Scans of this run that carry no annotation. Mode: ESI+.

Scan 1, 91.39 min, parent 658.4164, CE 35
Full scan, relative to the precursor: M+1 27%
641.6086 = 7; 640.5068 = 100; 639.5212 = 92; 627.3464 = 9; 626.3640 = 8; 623.3986 = 22; 622.4256 = 7; 621.4422 = 17; 614.3493 = 18; 613.4335 = 7; 612.6862 = 12; 607.7145 = 7; 605.4781 = 12; 600.7093 = 16; 599.6197 = 20; 598.3646 = 12; 597.3234 = 13; 593.9622 = 10; 587.3215 = 10; 566.5493 = 16; 565.3687 = 12; 556.3639 = 13; 547.7498 = 10; 540.5252 = 8; 523.3121 = 7; 514.3417 = 7; 499.4848 = 7; 491.4682 = 7; 479.3828 = 7; 467.6566 = 8; 433.1426 = 8; 403.2891 = 9; 382.2997 = 7; 327.1891 = 6; 267.1941 = 10; 200.8931 = 12

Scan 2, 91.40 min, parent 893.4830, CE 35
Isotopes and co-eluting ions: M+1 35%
731.5171 = 11; 681.4804 = 100; 615.4017 = 33; 519.4503 = 6; 453.3625 = 5

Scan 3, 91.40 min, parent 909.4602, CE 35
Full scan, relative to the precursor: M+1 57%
892.6104 = 12; 891.6994 = 27; 881.8406 = 5; 877.5381 = 6; 852.7413 = 9; 840.1000 = 4; 825.4064 = 5; 797.5555 = 4; 782.2460 = 9; 780.4725 = 6; 775.6168 = 5; 759.6852 = 6; 748.4326 = 7; 747.5880 = 19; 732.9400 = 6; 723.2033 = 6; 713.9812 = 4; 698.5240 = 25; 697.5477 = 100; 696.9034 = 8; 682.3925 = 5; 672.4941 = 6; 647.6430 = 4; 632.3524 = 18; 631.4455 = 41; 630.8243 = 5; 613.1066 = 6; 537.1769 = 4; 378.2888 = 4

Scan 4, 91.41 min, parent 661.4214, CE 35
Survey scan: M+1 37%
643.4371 = 11; 519.3953 = 100; 241.0922 = 9

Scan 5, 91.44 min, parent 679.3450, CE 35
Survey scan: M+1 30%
661.5430 = 40; 660.6900 = 67; 647.4459 = 17; 646.4076 = 9; 642.9938 = 13; 632.6036 = 13; 629.4510 = 9; 623.5493 = 10; 619.7416 = 23; 616.3207 = 9; 605.4556 = 11; 601.6536 = 9; 591.6387 = 13; 567.2863 = 9; 559.6997 = 11; 553.5536 = 8; 547.5524 = 9; 536.4301 = 10; 535.2944 = 31; 531.2646 = 11; 519.3110 = 9; 518.5260 = 9; 506.2619 = 11; 492.3640 = 17; 481.7161 = 9; 477.3016 = 19; 435.1218 = 15; 427.1248 = 10; 425.7783 = 22; 401.1950 = 100; 336.1326 = 15; 331.2244 = 19; 321.2880 = 16; 269.0675 = 15; 243.0458 = 14; 241.0273 = 10

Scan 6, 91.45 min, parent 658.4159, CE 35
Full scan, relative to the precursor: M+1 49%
641.4954 = 12; 640.5859 = 100; 639.4949 = 42; 630.6258 = 9; 626.2510 = 7; 622.7699 = 13; 612.3143 = 27; 603.8478 = 11; 600.4616 = 18; 599.5736 = 39; 591.3799 = 9; 580.2162 = 8; 559.9232 = 8; 537.5832 = 9; 521.0559 = 7; 507.4482 = 8; 503.5252 = 6; 479.4858 = 25; 470.9446 = 6; 461.4172 = 83; 455.1539 = 7; 443.3627 = 15; 439.6988 = 8; 434.2057 = 7; 408.9379 = 8; 408.0416 = 6; 407.4044 = 14; 395.6550 = 12; 391.1489 = 7; 389.1316 = 6; 346.3513 = 8; 335.2366 = 21; 304.9855 = 7; 300.8943 = 7; 294.2982 = 6; 213.8877 = 7

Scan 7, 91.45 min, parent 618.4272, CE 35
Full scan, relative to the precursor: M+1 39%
601.4102 = 45; 600.4493 = 71; 583.5125 = 36; 582.4106 = 100; 567.5311 = 26; 564.5764 = 21; 490.4329 = 41; 475.2055 = 15; 414.3884 = 39; 399.4057 = 22; 383.3324 = 30; 365.3353 = 15; 364.2800 = 18; 335.3212 = 15; 334.3738 = 15; 311.3213 = 16; 299.2505 = 16; 287.1988 = 20; 285.2510 = 19; 283.2162 = 16; 282.1483 = 15; 271.2210 = 15; 270.1436 = 24; 269.3010 = 14; 265.2123 = 16; 255.2025 = 40; 249.2809 = 14; 247.1564 = 19; 237.2546 = 22; 234.0819 = 15; 233.1610 = 25; 225.1591 = 30; 221.0476 = 25; 211.2155 = 14; 209.1665 = 21; 208.2521 = 17

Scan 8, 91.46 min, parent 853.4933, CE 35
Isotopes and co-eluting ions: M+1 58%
837.7142 = 30; 836.6806 = 36; 836.0174 = 100; 823.9599 = 36; 822.6151 = 29; 817.4597 = 53; 809.8929 = 51; 808.8245 = 50; 803.3997 = 28; 796.3650 = 21; 795.7452 = 93; 780.6630 = 21; 777.3475 = 55; 773.6768 = 24; 731.4052 = 57; 718.7762 = 24; 695.9785 = 31; 683.7282 = 46; 682.4609 = 21; 661.5596 = 51; 621.6158 = 68; 613.0820 = 21; 603.0858 = 30; 577.6160 = 37; 576.6019 = 27; 565.5784 = 33; 551.5333 = 26; 547.3741 = 28; 509.5913 = 50; 507.5018 = 28; 451.6921 = 20; 427.2150 = 20; 413.2427 = 26; 406.6799 = 33; 308.2252 = 29; 297.1927 = 22

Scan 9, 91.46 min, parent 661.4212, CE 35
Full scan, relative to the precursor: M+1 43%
643.4433 = 5; 519.5042 = 100; 241.2456 = 6

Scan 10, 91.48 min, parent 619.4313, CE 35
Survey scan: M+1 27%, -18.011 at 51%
601.4797 = 22; 600.4760 = 71; 583.4142 = 23; 582.4313 = 100; 567.4343 = 18; 490.3807 = 33; 475.4612 = 12; 414.3626 = 36; 399.3358 = 13; 383.2614 = 31; 364.3147 = 17; 360.2890 = 16; 349.3912 = 12; 345.3129 = 12; 337.2662 = 18; 300.2587 = 13; 299.2482 = 14; 291.2739 = 11; 285.1824 = 15; 275.2327 = 11; 274.2064 = 12; 273.2519 = 12; 271.2820 = 22; 270.1696 = 14; 269.2711 = 12; 263.1762 = 12; 255.1912 = 40; 247.1506 = 17; 237.1914 = 14; 233.1212 = 27; 225.2589 = 22; 221.1001 = 41; 209.1922 = 15; 199.1884 = 12; 197.1951 = 11; 181.1443 = 14

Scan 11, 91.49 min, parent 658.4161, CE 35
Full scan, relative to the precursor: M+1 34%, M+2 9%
641.2719 = 14; 640.4131 = 100; 639.6301 = 59; 611.7476 = 23; 611.0127 = 8; 605.5746 = 24; 600.6801 = 7; 599.6436 = 33; 594.0191 = 8; 591.3435 = 6; 577.2664 = 12; 574.5297 = 7; 569.2933 = 6; 565.4831 = 17; 543.5031 = 11; 541.4674 = 8; 528.7170 = 6; 526.5123 = 12; 514.6786 = 7; 508.8322 = 9; 490.3791 = 6; 479.2320 = 41; 472.5782 = 9; 461.4229 = 57; 456.5540 = 6; 444.3246 = 13; 443.3798 = 7; 407.3635 = 14; 367.2792 = 7; 348.9708 = 7; 332.3846 = 14; 305.2624 = 7; 282.0288 = 6; 261.1816 = 9; 250.2506 = 7; 201.0348 = 14

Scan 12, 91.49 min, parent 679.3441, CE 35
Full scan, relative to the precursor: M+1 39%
662.4728 = 8; 661.5120 = 78; 660.6806 = 100; 647.2895 = 8; 643.5143 = 6; 635.5746 = 6; 633.6501 = 16; 622.8466 = 15; 619.3890 = 6; 615.5490 = 14; 607.5319 = 6; 601.2943 = 12; 589.3757 = 7; 565.3693 = 12; 549.4868 = 13; 535.5423 = 25; 525.3348 = 10; 515.2129 = 7; 506.9677 = 14; 493.3771 = 7; 492.5436 = 9; 491.1431 = 9; 489.4318 = 17; 477.3037 = 13; 459.2352 = 7; 455.3179 = 10; 424.9276 = 40; 415.4150 = 9; 401.2602 = 61; 389.2722 = 12; 376.7584 = 6; 367.2282 = 16; 337.2534 = 10; 323.3764 = 7; 315.7456 = 7; 310.1067 = 9

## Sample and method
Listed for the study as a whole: Petroselinum crispum, blank sample
Acquired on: LTQ-FT (Thermo Fisher Scientific)
Sample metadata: cultivar: Paramount; tissue: shoot; treatment: cultivation shelf grown, 15N labeled; organism: Petroselinum crispum
Title: LC-MS analysis of parsley
